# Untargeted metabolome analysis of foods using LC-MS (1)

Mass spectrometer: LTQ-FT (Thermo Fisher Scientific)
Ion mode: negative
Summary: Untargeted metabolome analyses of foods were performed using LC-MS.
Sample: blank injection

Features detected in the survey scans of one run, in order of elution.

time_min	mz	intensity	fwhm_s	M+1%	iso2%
100.55	460.375	2.4e3	19	-	-
100.55	331.250	2.3e3	169	-	-
100.55	841.133	2.3e3	286	-	-
100.55	427.211	2.3e3	120	-	-
100.55	671.968	2.3e3	338	-	-
100.55	470.244	1.8e3	53	-	-
100.55	424.966	1.7e3	21	-	-
100.55	491.191	1.7e3	77	-	-
100.55	502.227	1.7e3	19	-	-
100.55	380.977	1.6e3	207	-	-
100.55	518.342	1.6e3	210	-	-
100.55	561.637	1.4e3	227	-	-
100.55	503.173	1.3e3	53	-	-
100.55	373.242	1.2e3	108	-	-
100.55	479.324	1.2e3	50	-	-
100.55	475.329	1.2e3	21	-	-
100.55	468.232	1.1e3	51	-	-
100.55	397.250	1.0e3	16	-	-
100.55	435.297	9.9e2	27	-	-
100.55	521.203	8.9e2	40	-	-
100.59	1125.887	2.6e3	237	-	-
100.59	379.245	2.5e3	72	-	-
100.59	480.494	2.3e3	286	-	-
100.59	520.718	2.3e3	283	-	-
100.59	560.762	2.2e3	289	-	-
100.59	674.488	2.2e3	232	-	-
100.59	552.439	2.2e3	16	-	-
100.59	520.467	2.0e3	283	-	-
100.59	477.230	1.6e3	83	-	-
100.59	456.264	1.6e3	56	-	-
100.59	359.263	1.5e3	61	-	-
100.59	481.781	1.4e3	295	-	-
100.59	473.199	1.4e3	37	-	-
100.59	1118.883	1.3e3	92	-	-
100.59	585.365	1.1e3	19	-	-
100.59	516.234	1.1e3	78	-	-
100.59	570.105	1.1e3	29	-	-
100.59	558.585	1.1e3	24	-	-
100.59	773.521	1.1e3	32	-	-
100.59	798.540	9.8e2	47	-	-
